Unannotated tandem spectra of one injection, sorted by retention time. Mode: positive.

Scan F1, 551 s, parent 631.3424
major | 411.178
minor | 333.146, 351.156, 352.161, 393.169, 412.180

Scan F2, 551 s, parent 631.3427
major | 411.178
minor | 351.158, 393.168, 412.181

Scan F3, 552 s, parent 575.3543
major | 133.064, 203.143, 295.169, 296.172, 313.180
minor | 107.050, 147.080, 245.153, 277.159, 314.187

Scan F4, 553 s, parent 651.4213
major | 203.145, 325.165, 355.170, 356.174
minor | 133.064, 326.162, 337.163, 339.179, 354.175, 357.188

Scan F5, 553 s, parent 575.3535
major | 133.065, 203.144, 295.169, 313.181
minor | 107.048, 147.081, 245.153, 277.159, 296.173, 314.184

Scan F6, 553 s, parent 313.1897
major | 107.084, 131.086, 159.081, 161.096, 199.110, 211.105, 225.130, 253.158, 267.172, 295.169

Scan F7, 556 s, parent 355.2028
major | 295.168, 313.180
minor | 121.100, 159.083, 199.112, 253.124, 271.133, 277.160, 296.172, 314.187

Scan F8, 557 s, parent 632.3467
major | 411.177, 412.181
minor | 351.157, 393.166, 413.185

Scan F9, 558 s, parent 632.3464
major | 411.178
minor | 351.156, 352.159, 393.167, 412.180, 413.182

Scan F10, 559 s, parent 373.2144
major | 295.170, 313.180
minor | 161.096, 189.091, 253.123, 267.175, 277.159, 285.184, 296.173, 314.183

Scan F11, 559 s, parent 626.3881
major | 133.065, 203.143, 293.154, 311.165
minor | 107.048, 265.158, 283.169, 312.168, 329.176, 371.185

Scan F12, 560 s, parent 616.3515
major | 335.161, 395.183
minor | 243.137, 295.169, 311.164, 313.180, 317.151, 336.165, 396.186, 411.179

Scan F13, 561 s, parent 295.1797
major | 183.118, 225.125, 235.149, 237.125, 249.165, 251.146, 265.157, 267.176, 268.178, 277.158

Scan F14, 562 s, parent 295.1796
major | 183.118, 225.124, 249.163, 251.144, 262.137, 267.169, 277.160
minor | 207.119, 209.097, 223.108

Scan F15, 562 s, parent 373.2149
major | 295.170, 313.180
minor | 161.096, 189.091, 253.122, 267.174, 277.159, 285.184, 296.173, 314.183

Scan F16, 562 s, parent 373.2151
major | 295.170, 313.181
minor | 161.096, 189.091, 253.123, 267.175, 277.159, 285.185, 296.172, 314.183

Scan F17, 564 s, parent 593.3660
major | 107.049, 133.064, 203.143, 295.169, 313.179, 373.199
minor | 147.080, 265.157, 293.153, 311.164

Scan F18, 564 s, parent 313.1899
major | 99.043, 127.039, 183.103
minor | 93.069, 163.112, 199.111, 201.115, 253.119, 267.171, 295.167

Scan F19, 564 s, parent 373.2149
major | 295.170, 313.180
minor | 161.096, 189.091, 227.143, 267.174, 277.160, 285.185, 296.173, 314.183

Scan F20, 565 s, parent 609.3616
major | 133.064, 203.143, 265.160, 293.155, 295.169, 311.164, 313.179, 373.200
minor | 107.048, 283.168

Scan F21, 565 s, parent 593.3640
major | 107.048, 133.064, 203.143, 293.152, 295.170, 313.180, 373.196
minor | 134.068, 265.159, 311.165

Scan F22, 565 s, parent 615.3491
major | 335.161, 395.183, 396.185
minor | 243.136, 295.169, 296.177, 313.179, 314.181, 317.153, 336.162

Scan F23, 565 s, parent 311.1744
major | 127.039, 183.103, 265.157
minor | 99.043, 147.084, 181.087, 223.115, 232.126, 283.174, 293.155

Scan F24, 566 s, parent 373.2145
major | 295.169, 313.180
minor | 161.095, 163.112, 189.090, 267.175, 277.158, 285.185, 296.173, 314.184

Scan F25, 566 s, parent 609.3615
major | 133.064, 203.143, 265.159, 293.153, 311.165
minor | 107.049, 247.149, 283.169, 295.168, 312.167

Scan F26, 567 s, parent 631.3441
major | 351.156, 411.178, 412.182
minor | 352.159, 393.167

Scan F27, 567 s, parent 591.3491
major | 107.049, 133.064, 147.081, 203.143, 293.153, 311.162
minor | 204.146, 265.160, 295.167, 313.181

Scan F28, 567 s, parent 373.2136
major | 295.170, 313.180
minor | 161.097, 189.091, 227.143, 267.173, 277.160, 285.184, 296.172, 314.183

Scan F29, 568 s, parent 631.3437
major | 411.178
minor | 351.158, 352.161, 393.168, 412.181

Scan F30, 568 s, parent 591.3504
major | 107.049, 133.064, 203.143, 293.154, 311.163
minor | 105.070, 109.100, 147.080, 204.148, 265.158

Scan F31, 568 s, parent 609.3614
major | 133.065, 203.143, 265.159, 293.154, 311.164
minor | 107.049, 247.148, 275.143, 283.169, 312.167

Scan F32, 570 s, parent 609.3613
major | 133.065, 203.143, 265.159, 293.154, 311.165
minor | 107.049, 247.149, 275.142, 283.169, 312.168

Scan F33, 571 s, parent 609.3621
major | 133.064, 203.144, 265.159, 293.154, 311.165
minor | 107.049, 247.147, 283.170, 312.167, 329.176

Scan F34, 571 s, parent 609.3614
major | 133.064, 203.143, 265.159, 293.154, 311.164
minor | 275.143, 283.171, 312.167, 329.175, 371.186

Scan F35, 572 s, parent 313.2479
major | 99.043, 127.039, 183.101
minor | 99.060, 128.042, 201.112

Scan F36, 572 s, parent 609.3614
major | 133.065, 203.144, 293.154, 311.165
minor | 107.050, 265.159, 283.170, 312.168, 329.173, 371.185

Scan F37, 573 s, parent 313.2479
major | 99.044, 127.039, 183.101
minor | 128.043, 201.112

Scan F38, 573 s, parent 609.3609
major | 133.064, 203.143, 265.158, 283.171, 293.156, 311.164, 312.167
minor | 107.049, 295.167, 329.174

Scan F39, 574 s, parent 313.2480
major | 99.043, 127.039, 183.102
minor | 128.043, 184.107, 201.112

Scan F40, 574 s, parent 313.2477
major | 99.044, 127.039, 183.102
minor | 128.039, 184.106, 201.115

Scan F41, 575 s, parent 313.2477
major | 99.043, 127.039, 183.101
minor | 184.105, 201.113

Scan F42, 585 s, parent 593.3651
major | 163.076, 295.170, 313.181, 355.192
minor | 107.085, 133.065, 135.080, 163.111, 267.172, 314.183

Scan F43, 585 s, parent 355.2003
major | 149.096, 163.075, 295.173, 313.182
minor | 107.085, 135.081, 255.149, 267.176, 285.184, 313.152

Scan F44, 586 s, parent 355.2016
major | 107.086, 163.078, 163.113, 313.181
minor | 135.080, 149.093, 164.077, 253.123, 267.175, 295.171

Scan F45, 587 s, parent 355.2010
major | 135.081, 163.076, 295.168, 313.178
minor | 107.086, 109.067, 163.110, 225.128, 253.129, 314.177

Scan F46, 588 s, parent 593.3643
major | 163.076, 295.170, 313.180, 355.190
minor | 107.085, 133.064, 135.081, 203.144, 267.178, 314.184

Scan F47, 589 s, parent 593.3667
major | 163.076, 295.169, 313.181, 355.191
minor | 107.085, 133.066, 135.081, 163.112, 255.137, 314.183

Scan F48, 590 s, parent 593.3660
major | 163.075, 295.169, 313.180, 355.191
minor | 107.085, 133.064, 135.080, 163.111, 164.080, 314.183

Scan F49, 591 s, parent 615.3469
major | 335.162, 395.184
minor | 267.174, 295.167, 313.176, 336.163, 396.187, 555.303

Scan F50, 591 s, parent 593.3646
major | 163.075, 295.169, 313.180, 355.192
minor | 107.085, 133.067, 135.081, 255.138, 267.175, 314.182

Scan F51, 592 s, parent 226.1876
major | 107.085, 149.132, 163.146, 173.132, 191.143, 208.171, 209.153
minor | 81.072, 198.184, 210.157

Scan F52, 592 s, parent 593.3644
major | 163.076, 295.169, 313.180, 355.190
minor | 107.085, 133.065, 135.081, 203.143, 267.174, 314.183

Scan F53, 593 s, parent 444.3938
major | 81.069, 119.085, 121.104, 163.148, 173.133, 191.141, 209.157, 226.179, 228.197, 244.192

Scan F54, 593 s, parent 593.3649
major | 163.075, 295.170, 313.180, 355.191
minor | 107.086, 133.065, 135.080, 164.079, 314.183, 356.193

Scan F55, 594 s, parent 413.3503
major | 210.113, 228.124, 266.175, 284.186
minor | 182.118, 211.117, 229.125, 267.177, 322.240, 396.310

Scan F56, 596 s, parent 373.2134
major | 295.169, 313.181
minor | 161.098, 189.091, 211.114, 227.143, 267.172, 277.157, 296.171, 314.183

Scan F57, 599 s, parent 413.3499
major | 210.113, 228.123, 266.176
minor | 182.121, 211.115, 229.127, 267.181, 284.185, 396.309, 397.313

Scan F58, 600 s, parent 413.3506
major | 210.113, 228.123, 266.175
minor | 182.121, 208.098, 211.115, 267.179, 284.185, 322.238, 396.311

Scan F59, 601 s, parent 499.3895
major | 236.128, 254.140, 310.202
minor | 252.121, 255.141, 308.184, 311.204, 422.326, 423.332, 482.347

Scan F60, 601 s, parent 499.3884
major | 236.130, 254.139, 310.202
minor | 237.128, 252.122, 308.184, 311.204, 422.324, 482.348

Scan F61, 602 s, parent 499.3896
major | 236.128, 254.139, 310.202
minor | 237.132, 255.143, 311.206, 366.267, 422.327, 423.328, 482.350

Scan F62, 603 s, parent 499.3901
major | 236.130, 254.140, 310.201
minor | 237.134, 255.141, 311.205, 366.262, 370.221, 422.327, 482.347

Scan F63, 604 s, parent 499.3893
major | 236.127, 254.139, 310.201, 311.205
minor | 237.130, 252.124, 255.145, 366.263, 422.326, 482.346

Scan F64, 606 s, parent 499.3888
major | 236.128, 254.139, 310.201
minor | 237.133, 255.143, 311.204, 366.264, 422.327, 423.329, 482.343

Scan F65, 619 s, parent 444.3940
major | 109.099, 163.146, 173.137, 175.147, 181.159, 198.184, 209.175, 425.383, 427.359, 442.372

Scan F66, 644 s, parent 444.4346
major | 191.180, 219.211, 409.384, 427.393, 428.396, 442.373
minor | 163.148, 207.174, 217.195, 410.386

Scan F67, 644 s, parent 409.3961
major | 109.101, 149.132, 163.150, 191.179, 203.181, 205.195, 217.197, 219.212
minor | 95.085, 257.225

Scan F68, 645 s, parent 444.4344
major | 191.180, 219.211, 409.384, 427.393, 428.397
minor | 149.132, 163.148, 203.181, 207.175, 442.372

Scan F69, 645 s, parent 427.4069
major | 95.084, 109.100, 149.133, 163.148, 179.143, 191.179, 205.195, 207.175, 219.211, 409.382

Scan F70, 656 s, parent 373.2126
major | 295.170, 313.180
minor | 161.097, 189.091, 253.125, 267.173, 277.158, 285.186, 296.176, 314.181

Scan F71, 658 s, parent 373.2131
major | 295.170, 313.180
minor | 161.096, 189.092, 253.123, 267.174, 277.159, 285.188, 296.173, 314.182

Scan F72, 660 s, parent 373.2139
major | 295.169, 313.181
minor | 161.095, 189.090, 253.123, 267.176, 271.133, 285.184, 296.171, 314.183

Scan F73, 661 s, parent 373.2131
major | 295.169, 313.181
minor | 161.097, 189.092, 267.176, 277.160, 285.188, 296.173, 314.181, 355.187

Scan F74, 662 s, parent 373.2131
major | 295.168, 313.180
minor | 161.099, 189.092, 201.124, 267.172, 277.156, 285.182, 296.175, 314.185

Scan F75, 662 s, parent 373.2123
major | 295.170, 313.179
minor | 161.096, 199.111, 211.113, 267.175, 268.261, 277.164, 296.170, 314.183

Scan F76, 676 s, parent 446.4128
major | 233.190, 245.190, 411.361, 429.372, 430.374
minor | 191.180, 215.180, 246.194, 412.368, 427.394

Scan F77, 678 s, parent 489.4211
major | 191.180, 233.191, 411.361, 429.373
minor | 127.111, 177.164, 203.179, 245.189, 412.355, 430.379

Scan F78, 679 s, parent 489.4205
major | 233.188, 411.360, 412.364, 429.373, 430.372
minor | 177.162, 191.177, 235.203, 245.189, 410.386

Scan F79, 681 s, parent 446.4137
major | 233.190, 245.190, 411.362, 429.371, 430.376
minor | 109.099, 191.180, 234.196, 409.383, 427.391

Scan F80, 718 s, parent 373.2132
major | 295.169, 313.180
minor | 159.082, 161.098, 189.091, 267.176, 271.137, 277.161, 296.171, 314.182

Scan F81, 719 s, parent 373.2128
major | 295.169, 313.180
minor | 159.082, 161.097, 189.091, 267.175, 277.158, 285.186, 296.174, 314.183

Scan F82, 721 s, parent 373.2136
major | 295.170, 313.180
minor | 161.096, 173.097, 189.091, 253.123, 267.174, 277.158, 296.173, 314.183

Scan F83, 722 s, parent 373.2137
major | 295.170, 313.178
minor | 161.096, 189.090, 199.112, 267.178, 268.181, 277.157, 296.173, 314.183

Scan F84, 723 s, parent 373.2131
major | 295.170, 313.181
minor | 161.099, 189.092, 199.109, 253.124, 267.174, 277.161, 296.174, 314.184

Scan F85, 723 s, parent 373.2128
major | 295.170, 313.180
minor | 161.097, 189.090, 227.143, 253.122, 267.179, 283.168, 285.190, 314.184

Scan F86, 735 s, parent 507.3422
major | 149.132, 489.313, 489.411, 490.321, 490.424, 491.312
minor | 165.092, 245.117, 446.732, 505.283

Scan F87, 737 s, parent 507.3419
major | 489.313, 489.413, 490.320, 490.425
minor | 491.311, 505.340

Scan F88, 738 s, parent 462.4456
major | 135.117, 191.180, 409.383, 410.385, 427.394
minor | 109.101, 137.132, 149.132, 163.150, 177.164

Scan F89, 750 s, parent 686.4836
major | 279.124, 445.185, 501.247
minor | 149.058, 219.175, 335.186, 446.189, 502.251, 557.311, 558.308

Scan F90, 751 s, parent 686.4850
major | 279.123, 445.185, 446.190, 501.249
minor | 219.177, 280.125, 335.185, 502.250, 557.311, 558.312

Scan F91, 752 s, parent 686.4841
major | 279.123, 445.184, 446.187, 501.246
minor | 219.176, 335.184, 447.187, 502.249, 557.308, 558.313

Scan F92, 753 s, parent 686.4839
major | 279.123, 445.186, 446.188, 501.247, 557.308
minor | 149.060, 219.173, 335.186, 502.252, 558.313

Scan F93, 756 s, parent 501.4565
major | 241.108
minor | 223.098, 242.110, 353.230, 371.241, 423.361, 425.383, 465.369, 483.368, 484.371

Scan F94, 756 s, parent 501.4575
major | 241.107, 483.367
minor | 223.097, 242.111, 353.230, 371.239, 425.378, 443.386, 465.366, 484.366

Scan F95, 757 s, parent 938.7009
major | 758.604, 759.606, 760.602
minor | 740.594, 741.599, 742.599, 758.698, 761.598, 920.653, 921.663

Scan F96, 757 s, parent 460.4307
major | 95.084, 109.101, 123.116, 137.131, 175.148, 191.144, 193.160, 301.252, 425.379, 443.388

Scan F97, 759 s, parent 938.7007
major | 758.606, 759.608, 760.603
minor | 740.597, 741.594, 742.604, 761.604, 920.656, 921.652

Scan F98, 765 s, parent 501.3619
major | 465.370, 466.374
minor | 425.381

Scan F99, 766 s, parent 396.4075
major | 338.342
minor | 142.123, 303.306, 321.314, 338.383, 339.343

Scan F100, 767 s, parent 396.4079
major | 338.342
minor | 303.305, 321.313, 339.344

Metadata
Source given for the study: eudicotyledons
Mass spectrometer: Maxis II q-TOF
Preparation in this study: Plant extracts analysed on a Maxis II q-TOF with MS2 acquisition; solvent blanks and pooled QC injections interspersed.
Dataset: Various plant parts
Accession: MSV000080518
